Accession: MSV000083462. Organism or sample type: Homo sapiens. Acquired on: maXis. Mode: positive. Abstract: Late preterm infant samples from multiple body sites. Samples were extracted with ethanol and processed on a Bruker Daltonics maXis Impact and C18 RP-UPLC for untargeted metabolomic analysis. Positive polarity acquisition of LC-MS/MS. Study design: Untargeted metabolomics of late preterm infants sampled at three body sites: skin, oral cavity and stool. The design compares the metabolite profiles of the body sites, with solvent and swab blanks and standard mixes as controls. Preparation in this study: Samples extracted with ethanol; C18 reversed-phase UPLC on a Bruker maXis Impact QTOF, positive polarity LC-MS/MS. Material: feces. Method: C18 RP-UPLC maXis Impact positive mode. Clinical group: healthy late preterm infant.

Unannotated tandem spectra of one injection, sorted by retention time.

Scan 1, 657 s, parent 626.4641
Mass | I
--- | ---
59.0504 | 2
79.0657 | 2
87.0454 | 12
99.0806 | 4
108.0877 | 3
115.0755 | 11
117.0904 | 19
137.1065 | 3
157.1223 | 4
175.1342 | 8
233.1694 | 3
456.9924 | 4
476.9940 | 3
477.9911 | 2
478.9819 | 3
540.0073 | 2
541.0088 | 8
559.0224 | 3
622.0264 | 4
622.9537 | 4
623.0326 | 100
624.0328 | 27

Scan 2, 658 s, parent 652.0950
Mass | I
--- | ---
174.0708 | 20
203.0949 | 19
209.0308 | 11
247.0393 | 8
249.0606 | 16
307.1068 | 9
309.1009 | 8
337.1053 | 54
338.1096 | 10
365.1451 | 8
389.2535 | 11
447.3008 | 11
481.2283 | 10
505.3364 | 9
539.2713 | 12
563.3748 | 19
597.3099 | 9
621.4183 | 15
648.4436 | 100
648.7767 | 94
649.1108 | 77
649.4464 | 28

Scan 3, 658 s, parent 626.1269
Mass | I
--- | ---
59.0527 | 1
87.0442 | 3
99.0810 | 5
108.0859 | 1
115.0765 | 6
117.0909 | 11
157.1226 | 6
175.1328 | 6
233.1782 | 5
455.9848 | 1
456.9879 | 2
476.9967 | 2
477.9901 | 3
478.9912 | 2
540.0030 | 3
541.0083 | 9
542.0133 | 4
559.0285 | 3
622.0306 | 15
622.8796 | 1
623.0306 | 100
624.0338 | 21

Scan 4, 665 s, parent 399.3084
Mass | I
--- | ---
107.0860 | 4
135.1134 | 3
135.9699 | 3
147.1152 | 4
161.1320 | 5
189.1635 | 3
396.4207 | 23
397.4245 | 9
399.3081 | 100

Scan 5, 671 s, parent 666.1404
Mass | I
--- | ---
99.0804 | 28
117.0909 | 47
155.0795 | 28
157.1040 | 46
174.0723 | 36
175.1331 | 47
203.0918 | 31
232.1137 | 65
249.0632 | 36
261.1370 | 46
313.1985 | 28
351.2239 | 35
389.2505 | 57
409.2656 | 100
438.2867 | 42
447.2881 | 67
467.3100 | 65
496.8257 | 31
505.3363 | 58
563.3726 | 49
621.4190 | 62
622.4175 | 26

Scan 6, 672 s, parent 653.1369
Mass | I
--- | ---
87.0456 | 16
99.0805 | 12
108.0855 | 38
115.0760 | 6
117.0916 | 46
137.1077 | 18
157.1212 | 22
166.1282 | 20
175.1334 | 32
195.1477 | 6
224.1694 | 9
233.1724 | 19
291.2167 | 7
337.1046 | 100
338.1097 | 12
389.2496 | 18
390.2544 | 7
447.2914 | 22
448.2986 | 8
505.3404 | 18
563.3710 | 9
621.4175 | 22

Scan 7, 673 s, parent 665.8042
Mass | I
--- | ---
117.0913 | 99
155.0798 | 49
157.1048 | 34
174.0717 | 68
175.1326 | 63
186.1236 | 42
203.0925 | 66
232.1159 | 68
261.1314 | 36
371.2414 | 36
380.2469 | 49
389.2517 | 79
409.2652 | 65
438.2871 | 50
447.2930 | 100
467.3096 | 54
467.8118 | 49
496.3369 | 58
505.3325 | 74
563.3813 | 69
621.4165 | 88
622.4265 | 33

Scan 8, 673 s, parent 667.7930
Mass | I
--- | ---
117.0916 | 6
155.0777 | 5
157.1021 | 4
174.0710 | 9
175.1338 | 4
203.0919 | 11
232.1142 | 9
233.1135 | 4
249.0619 | 5
261.1357 | 6
351.2280 | 4
380.2456 | 4
389.2520 | 7
409.2675 | 6
438.2843 | 4
447.2938 | 10
467.3104 | 5
505.3340 | 8
525.3586 | 4
563.3781 | 8
621.4172 | 10
667.7905 | 100

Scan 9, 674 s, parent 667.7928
Mass | I
--- | ---
117.0910 | 7
174.0724 | 8
175.0700 | 6
203.0927 | 11
209.0328 | 5
232.1113 | 8
233.1084 | 6
249.0622 | 5
261.1331 | 5
380.2488 | 6
389.2530 | 7
409.2644 | 5
409.7689 | 6
423.1931 | 5
438.2879 | 10
447.2929 | 11
467.3137 | 5
496.3318 | 5
505.3356 | 9
563.3763 | 7
621.4207 | 9
667.7923 | 100

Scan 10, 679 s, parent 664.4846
Mass | I
--- | ---
117.0920 | 59
157.1219 | 51
174.0710 | 42
175.1328 | 63
232.1135 | 50
233.1745 | 39
380.2471 | 46
389.2526 | 84
409.2685 | 71
438.2829 | 61
438.7925 | 43
447.2918 | 64
467.3121 | 71
495.2645 | 95
496.3322 | 43
505.3342 | 100
506.3362 | 50
525.3508 | 58
551.3248 | 39
563.3760 | 69
607.3942 | 62
621.4158 | 61

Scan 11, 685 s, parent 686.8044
Mass | I
--- | ---
117.0915 | 6
157.1206 | 4
174.0717 | 9
175.1329 | 4
232.1131 | 4
307.1032 | 4
313.1979 | 4
380.2487 | 8
389.2506 | 10
409.2653 | 7
438.2877 | 6
438.7895 | 5
447.2968 | 10
467.3068 | 7
496.3312 | 7
505.3335 | 6
506.3384 | 5
554.3721 | 4
563.3749 | 6
621.4180 | 9
679.4591 | 9
686.8034 | 100

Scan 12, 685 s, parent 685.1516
Mass | I
--- | ---
117.0912 | 95
155.0773 | 39
157.1214 | 38
175.1318 | 54
186.1235 | 32
233.1732 | 34
313.1952 | 39
380.2483 | 43
389.2527 | 78
409.2708 | 75
438.2869 | 87
438.7907 | 32
447.2932 | 79
448.2982 | 39
467.3016 | 42
496.3317 | 48
505.3349 | 100
563.3783 | 78
621.4158 | 61
622.4172 | 39
679.4572 | 97
680.4616 | 47
